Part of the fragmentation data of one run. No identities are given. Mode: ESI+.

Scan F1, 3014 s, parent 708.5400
m=124.9999 h=3
m=184.0734 h=100
m=185.0770 h=27
m=186.0778 h=12

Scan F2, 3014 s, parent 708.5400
m=184.0298 h=100
m=185.0280 h=32
m=186.0168 h=12
m=663.5131 h=3

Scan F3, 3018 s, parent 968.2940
m=207.0573 h=17
m=237.0498 h=100
m=237.9955 h=31
m=267.0270 h=19
m=281.0079 h=37
m=281.9937 h=21
m=311.2970 h=16
m=312.0762 h=19
m=341.0383 h=35
m=342.0347 h=37
m=355.0951 h=99
m=356.0815 h=53
m=371.1813 h=54
m=372.1377 h=74
m=386.1229 h=16
m=429.1575 h=47
m=430.1378 h=48
m=445.2629 h=35
m=446.1470 h=39
m=503.2346 h=26
m=504.1520 h=28
m=608.5911 h=17
m=871.8623 h=20
m=873.8800 h=15
m=906.6672 h=15
m=922.6520 h=23
m=951.7439 h=55
m=952.7837 h=20

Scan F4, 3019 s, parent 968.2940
m=207.1745 h=11
m=237.0875 h=73
m=251.1852 h=12
m=267.0529 h=14
m=281.1293 h=50
m=297.2171 h=11
m=341.0616 h=24
m=355.0410 h=100
m=371.0555 h=55
m=429.1168 h=78
m=445.2393 h=62
m=503.1727 h=35
m=519.2944 h=11
m=533.2358 h=8
m=535.2947 h=15
m=577.0618 h=7
m=704.4407 h=13
m=717.5177 h=50
m=828.5171 h=12
m=864.5823 h=14
m=866.8033 h=8
m=889.1719 h=18
m=908.5990 h=9
m=920.9648 h=11
m=921.6592 h=52
m=922.9972 h=11
m=932.1217 h=23
m=950.9282 h=32

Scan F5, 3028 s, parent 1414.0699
m=706.5978 h=58
m=707.5979 h=100
m=708.5817 h=61
m=720.6544 h=8
m=721.7059 h=14
m=722.7133 h=7
m=889.7360 h=2
m=890.7020 h=6
m=891.7101 h=4
m=1355.1757 h=6

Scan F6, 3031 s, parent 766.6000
m=183.9955 h=81
m=185.0996 h=3
m=364.2012 h=5
m=403.2332 h=3
m=480.3195 h=4
m=496.3337 h=15
m=526.4091 h=2
m=583.4791 h=10
m=623.5013 h=4
m=624.6309 h=5
m=625.5504 h=52
m=661.5181 h=10
m=665.4575 h=4
m=703.6425 h=2
m=707.5226 h=46
m=708.5752 h=16
m=721.4623 h=100
m=722.2229 h=4
m=728.6769 h=4
m=729.6567 h=2
m=730.5983 h=3
m=734.6379 h=4
m=748.5836 h=11
m=749.5215 h=6
m=766.6029 h=17

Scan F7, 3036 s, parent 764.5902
m=184.0175 h=14
m=579.6316 h=5
m=623.5048 h=100
m=624.6452 h=2
m=706.5343 h=96
m=707.6443 h=4
m=746.5905 h=2

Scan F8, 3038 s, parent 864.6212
m=184.0740 h=9
m=355.0620 h=10
m=540.6807 h=15
m=573.6176 h=4
m=580.7218 h=5
m=591.7061 h=6
m=604.7120 h=5
m=628.5773 h=6
m=657.7424 h=4
m=666.2188 h=4
m=678.8313 h=5
m=679.6609 h=100
m=703.1526 h=5
m=707.7067 h=5
m=728.6633 h=56
m=779.6058 h=5
m=780.6727 h=6
m=782.6439 h=4
m=783.8234 h=4
m=788.1682 h=4
m=801.3035 h=12
m=804.6094 h=15
m=805.6416 h=14
m=806.5952 h=72
m=807.8794 h=7
m=830.6273 h=4
m=846.7284 h=45
m=847.5693 h=4

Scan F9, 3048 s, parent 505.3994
m=169.1537 h=6
m=175.1428 h=8
m=180.9742 h=7
m=184.0654 h=7
m=195.0789 h=8
m=223.0716 h=10
m=281.0764 h=32
m=282.0083 h=16
m=283.0597 h=30
m=299.1304 h=6
m=317.1699 h=8
m=379.2647 h=9
m=389.3045 h=7
m=414.9422 h=17
m=416.0322 h=12
m=417.0119 h=20
m=445.3846 h=14
m=446.3488 h=12
m=447.2596 h=27
m=449.3990 h=8
m=459.4600 h=10
m=460.3696 h=58
m=487.3977 h=100
m=488.4252 h=39
m=489.1548 h=35
m=490.2173 h=12
m=496.1254 h=7
m=496.9707 h=24

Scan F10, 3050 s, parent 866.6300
m=184.0473 h=15
m=374.3196 h=6
m=401.3054 h=5
m=499.4543 h=6
m=568.4647 h=6
m=579.4014 h=7
m=625.6560 h=9
m=627.7318 h=8
m=679.7240 h=6
m=681.0393 h=8
m=681.6537 h=100
m=682.6437 h=6
m=683.5494 h=9
m=728.4702 h=9
m=730.6226 h=5
m=768.0499 h=4
m=803.5502 h=9
m=804.6239 h=5
m=806.6035 h=14
m=807.6202 h=27
m=808.5991 h=28
m=810.0243 h=8
m=820.9338 h=6
m=821.7534 h=10
m=829.7072 h=6
m=834.6029 h=12
m=848.6572 h=64
m=849.7146 h=15

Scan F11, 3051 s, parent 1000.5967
m=392.2417 h=18
m=417.4398 h=20
m=490.2228 h=20
m=523.6453 h=15
m=548.5671 h=26
m=706.8522 h=23
m=728.8035 h=21
m=741.7063 h=18
m=744.5924 h=51
m=760.5146 h=25
m=771.5771 h=21
m=776.7593 h=15
m=806.6978 h=58
m=828.7363 h=42
m=842.7391 h=18
m=859.8612 h=14
m=864.6807 h=25
m=866.6476 h=14
m=907.4120 h=33
m=913.9412 h=27
m=916.4900 h=15
m=919.9041 h=15
m=940.6407 h=100
m=941.5104 h=15
m=956.9249 h=41
m=965.9092 h=19
m=982.6183 h=74
m=983.8219 h=31

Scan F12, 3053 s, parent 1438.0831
m=706.5380 h=87
m=707.2703 h=3
m=720.5659 h=13
m=732.5569 h=100
m=733.4257 h=3
m=746.5574 h=13
m=889.6921 h=5
m=915.6008 h=6
m=1379.1381 h=6

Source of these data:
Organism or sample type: Mus musculus
MS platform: LTQ Orbitrap Velos
Study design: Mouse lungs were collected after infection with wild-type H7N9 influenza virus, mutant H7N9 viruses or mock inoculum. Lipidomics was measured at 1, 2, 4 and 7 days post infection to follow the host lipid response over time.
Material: lung
Method: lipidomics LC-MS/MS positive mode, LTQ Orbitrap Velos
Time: 2 days
Project: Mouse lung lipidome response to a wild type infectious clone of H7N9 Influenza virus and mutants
